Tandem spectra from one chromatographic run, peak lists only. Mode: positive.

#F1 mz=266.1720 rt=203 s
over 50%: 110.0949 / 184.1349. 15 to 50%: 152.1414 / 192.1783 / 196.1523 / 149.0691 / 266.1722 / 208.1714 / 123.0908 / 93.0744 / 121.0742 / 153.0999 / 149.0975 / 147.0862 / 123.0960 / 126.0966 / 153.1447 / 95.0647 / 162.1331 / 108.0582 / 135.0820 / 152.1490.

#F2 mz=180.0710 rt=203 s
over 50%: 107.0502 / 135.0822. 15 to 50%: 150.1022 / 58.0666 / 137.0844. 4 to 15%: 98.9618 / 146.0590 / 91.0551 / 147.0685 / 127.0523 / 136.1049 / 108.0564 / 121.0733 / 135.0426 / 93.0767 / 95.0473 / 98.1025 / 136.0959 / 122.0864 / 148.0483 / 153.0715 / 67.0545.

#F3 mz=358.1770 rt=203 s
over 50%: 103.0400. 15 to 50%: 133.0869 / 112.1119 / 142.0885 / 323.2105 / 239.2146 / 86.0990 / 201.0831 / 132.0667 / 109.1109 / 188.1187 / 229.1594 / 112.0731 / 240.1228 / 295.2173 / 70.0659 / 102.0572 / 116.0759 / 262.1471 / 198.0999 / 87.0417 / 109.0764.

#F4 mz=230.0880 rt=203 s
over 50%: 136.0757. 4 to 15%: 108.0461 / 137.0808 / 70.0717 / 159.1025 / 106.0643 / 173.1010 / 187.0649. up to 4%: 167.0708 / 120.0837 / 70.0344 / 160.0798 / 159.0754 / 171.0923 / 95.0296 / 91.0447 / 145.0736 / 161.0624 / 122.0354 / 154.0695 / 185.1147 / 150.0673.

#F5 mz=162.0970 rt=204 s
over 50%: 146.0972. 15 to 50%: 121.0884 / 147.1021. 4 to 15%: 131.0749 / 91.0546 / 115.0644 / 77.0431 / 145.0885 / 115.0531 / 116.0529. up to 4%: 106.0672 / 134.1003 / 160.1135 / 131.0810 / 133.0752 / 147.0653 / 107.0470 / 117.0725 / 135.1003 / 91.0601 / 147.0759 / 146.0536.

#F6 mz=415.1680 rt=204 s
over 50%: 369.1739 / 189.0948 / 147.0800 / 314.1694 / 84.0522 / 186.0981 / 177.0982 / 215.0722 / 112.1136. 15 to 50%: 178.0519 / 302.1096 / 143.0837 / 398.1659 / 175.0347 / 140.0853 / 172.0716 / 184.1376 / 214.1582 / 398.1508 / 132.0672 / 399.1508 / 186.0834.

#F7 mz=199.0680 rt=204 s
over 50%: 123.0817. 15 to 50%: 106.0661 / 95.0908. 4 to 15%: 128.0625 / 116.0647 / 154.0704 / 119.0851 / 143.0749 / 104.0490 / 181.0757 / 117.0736 / 116.9743 / 145.0994 / 80.0482 / 171.0883 / 77.0411 / 158.0661 / 144.0558 / 183.0822 / 107.0837 / 105.0685 / 115.0582.

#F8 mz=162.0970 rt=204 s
over 50%: 146.0974. 15 to 50%: 121.0897. 4 to 15%: 132.0849 / 147.1021 / 131.0762 / 147.0927 / 120.0810 / 77.0406 / 132.0784 / 91.0543 / 134.0980 / 122.0974 / 92.0638 / 147.1122 / 79.0574. up to 4%: 160.1206 / 105.0650 / 107.0462 / 147.0727 / 106.0660 / 78.0458 / 129.0752.

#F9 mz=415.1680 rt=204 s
over 50%: 415.1642 / 143.0850 / 189.0870 / 251.1399. 15 to 50%: 165.0938 / 112.1141 / 180.0641 / 114.0570 / 130.0564 / 317.1880 / 144.0877 / 303.1629 / 358.2317 / 184.1146 / 204.0978 / 180.9419 / 187.0980 / 352.1455 / 387.1079 / 163.0764 / 355.1489 / 202.1639.

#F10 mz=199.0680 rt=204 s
over 50%: 123.0819. 15 to 50%: 123.0905. 4 to 15%: 106.0673 / 156.0789 / 96.9613 / 117.0346 / 153.0675 / 183.0824 / 72.9358 / 116.0486 / 89.0408 / 144.0812 / 116.9749 / 128.0657 / 170.0946 / 171.1052 / 155.0786 / 143.0662 / 106.9979 / 155.0944 / 60.9959 / 142.0844.

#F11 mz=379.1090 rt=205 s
over 50%: 266.1872. 15 to 50%: 120.0841 / 361.1754 / 319.2090 / 320.1484. 4 to 15%: 308.1793 / 151.0998 / 148.0340 / 256.0915 / 278.1841 / 190.0887 / 223.1138 / 253.1992 / 182.0818 / 343.0625 / 320.1848 / 185.1126 / 206.0895 / 130.0518 / 233.0882 / 127.0869 / 193.0777.

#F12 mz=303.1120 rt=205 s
over 50%: 121.0901 / 175.0919 / 176.1130 / 123.0812 / 286.0875 / 96.0876 / 221.0926 / 232.1321 / 122.0956 / 104.1093 / 133.0711 / 222.1242. 15 to 50%: 285.1757 / 254.1605 / 140.0726 / 217.1031 / 174.1243 / 286.1775 / 147.0942 / 220.1375 / 237.1405 / 207.0719.

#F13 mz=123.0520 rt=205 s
over 50%: 77.0378 / 106.0678. 15 to 50%: 79.0566 / 80.0507 / 105.0694 / 77.0440 / 81.0580 / 107.0585 / 107.0501. 4 to 15%: 91.0551 / 65.0438 / 81.0524 / 79.0510 / 95.0848 / 95.0916 / 102.0931 / 108.0526 / 89.0433 / 121.0672 / 109.0645 / 67.0562 / 80.0624.

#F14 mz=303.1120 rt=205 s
over 50%: 217.1127 / 244.1394 / 200.0820 / 201.0749 / 82.0704 / 147.0826 / 174.0952 / 223.0582 / 133.0960 / 217.0985 / 97.1036 / 212.1129 / 215.1241. 15 to 50%: 190.1218 / 219.0952 / 159.0915 / 286.1557 / 109.1093 / 147.0951 / 285.1172 / 147.0636 / 285.1841.

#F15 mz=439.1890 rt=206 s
over 50%: 377.2122 / 292.1612 / 338.1656 / 176.0399 / 116.0781 / 215.1204 / 292.1726 / 112.1115 / 219.1157 / 154.0080. 15 to 50%: 381.1685 / 351.2144 / 369.2199 / 351.1971 / 421.1239 / 422.2063 / 160.0614 / 287.6817 / 382.1543 / 126.0604 / 257.0994 / 269.1456.

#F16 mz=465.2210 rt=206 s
over 50%: 83.0932 / 147.0667 / 341.1808 / 236.1369 / 412.1744 / 222.1215 / 306.1447 / 277.0740 / 98.0626 / 225.1032 / 425.1645 / 218.1066 / 253.0836 / 279.1422 / 132.0701 / 202.1452 / 251.1522 / 339.2147 / 339.6950 / 393.2151 / 154.0610 / 312.0399.

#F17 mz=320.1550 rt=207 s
over 50%: 238.1099 / 302.1765. 15 to 50%: 121.0908 / 123.0900 / 239.1015 / 110.0960 / 162.0917 / 112.1168 / 120.0821 / 161.0596 / 228.1424 / 160.0710 / 256.1813 / 218.0699 / 249.1284 / 260.1626 / 103.0540 / 176.1095 / 302.1501 / 188.0639 / 260.1368 / 136.0760.

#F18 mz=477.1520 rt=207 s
over 50%: 460.2000 / 460.2432 / 154.0724 / 144.0205 / 190.1013 / 135.0876 / 423.7211 / 227.1184 / 448.1921 / 345.1870 / 358.1687 / 109.0686 / 272.1476 / 143.0845. 15 to 50%: 358.1142 / 460.2711 / 114.0648 / 172.1036 / 245.1391 / 273.1288 / 339.1841 / 265.2050.

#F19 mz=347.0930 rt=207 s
over 50%: 187.0744 / 176.0348 / 330.1670 / 161.0943. 15 to 50%: 107.0857 / 237.0902 / 329.1123 / 178.1232 / 191.0849 / 236.1366 / 229.0613 / 165.0995 / 213.0673 / 79.0566 / 329.0221 / 147.0870 / 265.1588 / 273.1772 / 133.0749 / 243.0911 / 205.1353 / 307.1215.

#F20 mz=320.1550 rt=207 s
over 50%: 238.1080 / 121.0891. 15 to 50%: 109.0680 / 203.1685 / 188.0729 / 220.1003 / 108.0882 / 205.1105 / 220.0915 / 147.0511 / 291.0518 / 106.0638 / 303.1799 / 161.0679 / 210.1619 / 303.1670 / 192.0773 / 120.0801 / 194.1214 / 192.1155. 4 to 15%: 204.1369 / 228.1461.

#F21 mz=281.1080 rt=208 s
over 50%: 223.1046 / 235.1505 / 182.1200. 15 to 50%: 136.0855 / 263.1863 / 223.0878 / 136.1214 / 189.0939 / 235.1830 / 109.0734 / 139.0855 / 135.0931 / 194.0864 / 221.1637 / 137.0984 / 264.2041 / 110.0963 / 165.0753 / 93.0688 / 263.2195 / 112.1098 / 108.0841.

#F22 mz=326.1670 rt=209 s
over 50%: 112.1121. 15 to 50%: 309.1921 / 145.0677 / 181.0902 / 184.1355 / 227.1211 / 256.1218. 4 to 15%: 125.0950 / 173.1166 / 139.0786 / 135.1008 / 282.1615 / 113.0710 / 214.1391 / 147.0933 / 216.1289 / 195.1651 / 147.0861 / 123.0834 / 205.1299 / 170.0987 / 84.0459.

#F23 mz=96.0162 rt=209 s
over 50%: 78.0360 / 69.0358 / 78.0311. 15 to 50%: 79.0390.

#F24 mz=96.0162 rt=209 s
over 50%: 78.0320 / 94.0267 / 78.0380 / 68.0585. 15 to 50%: 68.0519 / 80.0477 / 68.0473 / 96.0139.

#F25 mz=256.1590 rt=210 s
over 50%: 95.0848 / 138.0927 / 112.1108. 15 to 50%: 112.1161 / 93.0733 / 91.0575 / 174.0522 / 95.0923 / 110.0980 / 174.0647. 4 to 15%: 196.1521 / 220.1517 / 122.0997 / 201.1089 / 184.1273 / 126.1273 / 123.0841 / 144.0406 / 139.0717 / 123.0455 / 160.1162 / 135.0903.

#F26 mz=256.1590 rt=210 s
over 50%: 95.0856 / 112.1118. 15 to 50%: 174.0553 / 95.0911 / 138.0919 / 93.0725. 4 to 15%: 112.1200 / 126.1342 / 135.1060 / 110.0933 / 123.0755 / 91.0533 / 223.0900 / 123.0815 / 139.0780 / 67.0599 / 174.0662 / 97.0658 / 130.0630 / 174.1152 / 110.0980 / 179.0284.

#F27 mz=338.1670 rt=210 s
over 50%: 135.0847 / 112.1155. 15 to 50%: 338.1661 / 307.1282 / 320.1469 / 146.0639 / 214.1333 / 136.0783 / 147.0971 / 152.0504 / 181.1190 / 221.1017 / 149.0915 / 161.1024 / 123.0747 / 149.0214 / 320.1846 / 105.0760 / 141.0886 / 209.1068 / 237.1158 / 239.1143.

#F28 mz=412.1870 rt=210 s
over 50%: 189.1012 / 112.1143 / 394.2251 / 122.1013 / 98.0637 / 328.1956 / 256.1194 / 135.0819. 15 to 50%: 137.1018 / 225.0840 / 326.1246 / 168.0773 / 171.0816 / 83.0900 / 203.0752 / 206.1319 / 351.1666 / 395.1928 / 227.1618 / 354.1810 / 137.0719 / 185.0947.

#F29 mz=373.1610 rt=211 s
over 50%: 149.0993 / 226.0880 / 114.0917 / 327.1698. 15 to 50%: 162.0936 / 327.1821 / 240.0975 / 280.1246 / 328.1739 / 115.0911 / 59.0773 / 328.1878 / 210.1689 / 227.0935 / 100.1165 / 313.0872 / 281.1443 / 249.0860 / 112.1223 / 96.0459 / 136.0806 / 176.0782.

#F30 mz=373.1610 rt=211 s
over 50%: 327.1721 / 226.0900 / 140.0826. 15 to 50%: 227.0950 / 114.0905 / 111.0838 / 314.1620 / 236.1160 / 144.1116 / 232.0889 / 327.1581 / 139.0739 / 357.2571 / 330.1750 / 125.0613 / 151.0515 / 95.0594 / 181.0836 / 315.2049 / 242.0918 / 58.0692 / 258.0813.

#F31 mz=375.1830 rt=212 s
over 50%: 212.1312 / 222.0735. 15 to 50%: 168.1360 / 130.0536 / 318.1733 / 95.0536 / 216.1528 / 243.0864 / 181.1446 / 112.1170 / 112.1100 / 95.0479 / 100.1121 / 222.0858 / 357.1970 / 247.1371 / 135.0853 / 277.1981 / 178.0890 / 189.1395 / 358.1919 / 226.1336.

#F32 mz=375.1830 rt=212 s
over 50%: 222.0751 / 375.1837 / 135.0807 / 130.0572 / 212.1330. 15 to 50%: 305.1538 / 183.0531 / 357.1863 / 119.0933 / 168.1373 / 175.0588 / 240.1498 / 178.0895 / 196.0991 / 130.0488 / 179.0838 / 275.0856 / 120.0899 / 144.0668 / 183.1534 / 231.1455 / 175.0975.

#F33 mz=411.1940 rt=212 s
over 50%: 112.1139 / 282.1391 / 393.1972. 15 to 50%: 352.1899 / 411.1913 / 100.0466 / 139.0542 / 381.1545 / 184.0864 / 326.1451 / 109.0995 / 341.2080 / 109.0800 / 113.0728 / 279.1801 / 154.0853 / 356.6608 / 211.0834 / 116.0776 / 104.0575 / 114.0593 / 150.0926.

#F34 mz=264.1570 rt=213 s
over 50%: 112.1119. 15 to 50%: 135.1033 / 112.1203 / 134.1025. 4 to 15%: 246.1509 / 246.1826 / 123.0902 / 109.0766 / 145.0901 / 183.0781 / 146.0969 / 182.0896 / 178.1397 / 206.1629 / 160.0884 / 162.1340 / 122.0967 / 137.0747 / 123.0828 / 172.1339 / 182.1211 / 187.1376.

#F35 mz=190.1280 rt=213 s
over 50%: 108.0815 / 121.0885. 15 to 50%: 160.1112 / 134.1002. 4 to 15%: 146.0959 / 148.1162 / 120.0817 / 93.0566 / 134.0914 / 135.1021 / 120.0916 / 109.0768 / 106.0728 / 146.1022 / 131.0726 / 161.1174 / 109.0838 / 149.1199 / 175.1095 / 148.1098 / 144.0805 / 162.0936.

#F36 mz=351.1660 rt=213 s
over 50%: 269.0438. 15 to 50%: 123.0807 / 193.1282 / 135.0812 / 123.0882. 4 to 15%: 149.0957 / 291.1902 / 159.1106 / 124.0812 / 270.0510 / 155.0916 / 223.0422 / 315.1898 / 152.1082 / 112.1137 / 207.1054 / 121.0627 / 334.2453 / 107.0876 / 175.1071 / 223.1169 / 250.1003.

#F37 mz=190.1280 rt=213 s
over 50%: 108.0818 / 121.0899. 15 to 50%: 134.0981 / 160.1121 / 146.0997. 4 to 15%: 131.0726 / 122.0929 / 145.0930 / 77.0398 / 135.1014 / 91.0541 / 120.0798 / 130.0751 / 148.1220 / 148.1147 / 107.0747 / 121.0133. up to 4%: 148.1082 / 109.0760 / 161.1159 / 92.0619 / 135.0844.

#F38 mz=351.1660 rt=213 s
over 50%: 123.0812 / 269.0460. 15 to 50%: 135.0859 / 149.0959 / 333.2021 / 281.1875 / 112.1152 / 222.1514. 4 to 15%: 270.0474 / 250.1474 / 333.1853 / 102.0536 / 176.1139 / 217.1087 / 219.1730 / 152.1136 / 351.1608 / 164.1037 / 293.1608 / 135.0771 / 292.1629 / 222.1251.

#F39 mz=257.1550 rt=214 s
over 50%: 112.1135. 15 to 50%: 212.1466. 4 to 15%: 91.0534 / 95.0888 / 121.0950 / 147.1036 / 215.0503 / 83.0944 / 159.0958 / 174.1419 / 240.1042 / 101.0442 / 214.1107 / 137.1234 / 122.1040 / 163.1121 / 240.2054 / 124.0814 / 197.0880 / 155.1207 / 180.1060 / 143.0376.

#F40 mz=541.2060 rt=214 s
over 50%: 112.1137 / 450.2444 / 209.0588 / 337.2002 / 120.0753 / 192.1452 / 275.1879 / 498.1698 / 506.3788 / 337.1301 / 296.2090 / 532.7129 / 132.0742 / 363.2151 / 439.1947 / 525.1948 / 148.0804 / 410.1661 / 368.1923. 15 to 50%: 497.1684 / 146.0672 / 232.0966.

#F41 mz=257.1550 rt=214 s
over 50%: 112.1128. 15 to 50%: 240.1089 / 196.0514 / 198.1259 / 123.0776 / 180.1088 / 135.0804 / 95.0836 / 112.1223 / 176.0638 / 201.1317 / 184.1193 / 83.0886 / 233.1376 / 146.1003 / 201.1108 / 156.0876 / 108.0462 / 160.0780 / 181.0558 / 105.0697 / 148.1021.

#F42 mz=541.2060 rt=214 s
over 50%: 335.1390 / 262.1544 / 501.1677 / 393.1892 / 498.2320 / 497.2560 / 481.7272 / 497.1369 / 248.0830 / 399.1821 / 524.1381 / 445.1724 / 517.3587 / 70.0635 / 163.0934 / 484.2688 / 403.1951 / 198.0856. 15 to 50%: 479.6783 / 299.1411 / 408.2021 / 306.2069.

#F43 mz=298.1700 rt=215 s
over 50%: 112.1137. 4 to 15%: 169.0891 / 109.0609 / 83.0857 / 164.1139 / 190.1331 / 216.0669 / 118.0676 / 196.1076 / 221.1484 / 280.1143 / 151.0754 / 241.1758 / 203.1456 / 269.1409 / 154.0895 / 70.0692 / 113.1163 / 225.0968 / 124.0731 / 210.1324 / 177.1109.

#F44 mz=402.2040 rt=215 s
over 50%: 103.0398. 15 to 50%: 89.0606 / 133.0844 / 103.0478 / 97.0670 / 135.0857. 4 to 15%: 286.1351 / 283.1865 / 235.0989 / 131.0719 / 257.1382 / 133.0957 / 245.1049 / 385.1623 / 247.0785 / 260.1025 / 289.1563 / 147.0805 / 340.1143 / 385.2044 / 100.1154 / 157.0920.

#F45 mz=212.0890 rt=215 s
over 50%: 119.0619. 15 to 50%: 94.0656 / 94.0715 / 195.0910. 4 to 15%: 167.0592 / 77.0376 / 109.0795 / 92.0490 / 107.0867 / 131.0926 / 176.0222 / 93.0757 / 120.0592 / 170.1009 / 99.0454 / 117.0710 / 70.0640 / 149.1025 / 154.0738 / 169.0573 / 96.0890 / 128.0665.

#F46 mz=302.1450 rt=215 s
over 50%: 287.1686 / 287.1487 / 135.0880 / 162.0528 / 191.1155 / 227.1063. 15 to 50%: 135.0816 / 182.1243 / 126.1013 / 201.1227 / 199.1102 / 220.1032 / 109.1018 / 154.1253 / 194.0853 / 106.0852 / 155.0901 / 202.1341 / 110.1014 / 284.1357 / 286.1458 / 142.0944.

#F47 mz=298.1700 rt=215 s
over 50%: 112.1133. 4 to 15%: 169.0956 / 169.0854 / 121.1105 / 207.1538 / 124.0948 / 216.0692 / 129.9884 / 216.0598 / 186.1023 / 239.1642 / 138.0771 / 70.0651 / 280.1710 / 125.0215 / 281.1281 / 254.1484 / 176.1160 / 133.0778 / 177.1000 / 123.0800 / 103.9594.

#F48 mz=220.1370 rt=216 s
over 50%: 121.0892 / 162.1332. 15 to 50%: 134.0975 / 120.0824 / 162.1247 / 107.0834 / 107.0753 / 121.0395 / 205.1596 / 95.0555 / 95.0610 / 179.0324 / 109.0620 / 202.1599 / 139.0465 / 159.1097 / 93.0436. 4 to 15%: 139.0541 / 119.0868 / 147.1030 / 147.0643 / 91.0528.

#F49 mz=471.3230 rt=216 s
over 50%: 453.3458 / 358.2727 / 435.3357 / 228.1656. 15 to 50%: 337.2164 / 227.1745 / 453.3689 / 138.0987 / 209.1692 / 355.2352 / 177.1065 / 100.1154 / 140.0881 / 69.0348 / 226.1974 / 210.1513 / 137.1000 / 211.1595 / 224.1324 / 205.0678 / 184.0745 / 430.1581.

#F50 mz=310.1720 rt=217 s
over 50%: 210.1132 / 123.0852 / 137.1079 / 229.1338 / 310.1742 / 131.0766 / 195.0992 / 182.1281 / 153.0532 / 125.0991 / 110.0582 / 123.1161 / 191.1265. 15 to 50%: 111.0918 / 221.1352 / 136.1149 / 192.1026 / 249.1344 / 108.0881 / 194.1655 / 250.1765 / 293.1863.

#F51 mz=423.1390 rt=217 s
over 50%: 406.2375 / 406.1835 / 112.1154 / 229.1319 / 329.1545 / 95.0555 / 249.0889 / 230.1315 / 394.2344 / 192.1118 / 317.2023 / 294.1555 / 291.1378. 15 to 50%: 290.1577 / 406.2218 / 322.1153 / 167.0359 / 265.1584 / 119.0178 / 290.0836 / 305.1621 / 344.2491.

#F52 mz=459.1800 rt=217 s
over 50%: 459.1837. 15 to 50%: 120.0896 / 274.0802 / 112.1100 / 222.0876 / 146.0686 / 263.1317 / 377.1875 / 272.1619 / 263.1702 / 210.0933 / 331.1649 / 147.0771 / 247.1270 / 312.1911. 4 to 15%: 95.0519 / 249.1069 / 442.2226 / 388.1376 / 143.0341 / 231.1506 / 240.1114.

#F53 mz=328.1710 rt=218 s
over 50%: 112.1142. 15 to 50%: 111.0848 / 123.0846 / 246.1211 / 328.1749. 4 to 15%: 123.0777 / 223.0728 / 135.0832 / 222.1493 / 207.1516 / 109.0663 / 137.0995 / 211.0926 / 165.0957 / 270.1201 / 210.1417 / 148.0780 / 266.1517 / 228.0904 / 119.0925 / 140.1462 / 207.0562.

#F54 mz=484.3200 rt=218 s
over 50%: 184.0739 / 340.2590. 15 to 50%: 114.0946 / 227.1761 / 267.0675 / 357.2882 / 468.2195 / 468.3325 / 341.2621 / 484.3203. 4 to 15%: 467.3225 / 336.2257 / 228.1593 / 354.2451 / 100.1103 / 152.0866 / 416.1577 / 112.1137 / 125.0794 / 390.1720 / 424.1960 / 237.0648.

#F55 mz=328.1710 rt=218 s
over 50%: 112.1127 / 111.0826. 15 to 50%: 123.0812 / 112.1213 / 137.0938 / 98.0655 / 119.0887 / 193.0543. 4 to 15%: 95.0875 / 146.0992 / 310.2061 / 264.2105 / 215.0941 / 108.0819 / 246.1323 / 203.1261 / 247.1261 / 151.0827 / 83.0867 / 230.0907 / 116.0751 / 165.0360.

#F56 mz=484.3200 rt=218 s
over 50%: 184.0734 / 340.2614. 15 to 50%: 112.1151 / 104.1085. 4 to 15%: 426.2165 / 314.1083 / 467.3094 / 150.0911 / 241.1536 / 110.0671 / 341.2553 / 466.3051 / 244.1985 / 467.3304 / 402.2799 / 339.2447 / 360.1414 / 309.1023 / 354.2387 / 270.1464 / 466.2401 / 275.0511.

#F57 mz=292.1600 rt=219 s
over 50%: 210.1132 / 136.0414 / 121.0880. 15 to 50%: 166.0563 / 164.1076 / 121.0763 / 246.1791 / 246.1930 / 134.0284 / 123.0861 / 201.0920 / 192.0952. 4 to 15%: 246.1288 / 122.0929 / 84.0495 / 120.0670 / 122.1001 / 121.0987 / 131.0837 / 275.1746 / 211.0767 / 134.1019.

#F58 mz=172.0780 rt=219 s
over 50%: 157.0907. 15 to 50%: 116.0630 / 156.0797 / 128.0637. 4 to 15%: 131.0812 / 157.1020 / 170.0919 / 154.0670 / 144.0791 / 170.0993 / 155.0825 / 91.0596 / 158.0891 / 129.0655 / 129.0740 / 132.0852 / 158.1107 / 130.0719 / 143.0748 / 91.0525 / 145.0835 / 144.0871.

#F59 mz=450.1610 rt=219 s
over 50%: 391.1119. 15 to 50%: 104.1073 / 146.9831 / 392.1204 / 267.1222. 4 to 15%: 146.9916 / 334.2118 / 390.2275 / 233.1209 / 230.1265 / 86.0947 / 304.1933 / 433.2586 / 83.0638 / 351.1815 / 292.1917 / 235.1836 / 187.1097 / 296.1424 / 415.2520 / 171.0721 / 201.0785.

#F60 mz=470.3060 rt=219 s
over 50%: 100.1128. 15 to 50%: 453.3522 / 84.0837 / 339.0590 / 454.3330 / 298.0656 / 341.1708 / 241.1665 / 453.3354 / 248.1580 / 340.2582 / 164.0842 / 322.2510 / 371.0960 / 358.2663 / 100.0850. 4 to 15%: 209.1631 / 235.1528 / 328.1251 / 151.0728 / 302.1701 / 336.1543.

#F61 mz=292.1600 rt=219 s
over 50%: 246.1822 / 246.1918 / 136.0441. 15 to 50%: 113.1233 / 164.1100 / 211.1124 / 123.0845 / 164.0811 / 150.0966 / 206.1646 / 246.1471 / 155.0896 / 251.0847 / 275.1751 / 122.0995 / 121.0892 / 135.0894 / 251.1074 / 166.0539 / 184.1055 / 111.0472 / 210.1057.

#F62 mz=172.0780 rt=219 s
over 50%: 157.0878. 15 to 50%: 156.0789 / 129.0692 / 143.0942 / 129.0791 / 115.0578 / 127.0611 / 117.0666 / 157.0975 / 128.0498 / 131.0675 / 131.0782 / 127.0539. 4 to 15%: 91.0525 / 156.0872 / 131.0538 / 77.0398 / 170.0955 / 130.0656 / 142.0622 / 170.1024 / 132.0785.

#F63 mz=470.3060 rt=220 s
over 50%: 100.1181. 15 to 50%: 358.2796 / 163.9893 / 123.0857 / 241.0528 / 175.0736 / 412.1458 / 263.0282 / 448.1599 / 246.1585 / 398.2608 / 104.1050 / 152.0877 / 384.1880 / 296.1573 / 322.2461 / 379.1961 / 385.1876 / 229.1569 / 199.1903 / 320.0244 / 184.0745.

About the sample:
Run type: blank
Dataset: CoverCrop RootExudates LCMS/MS DDA
MassIVE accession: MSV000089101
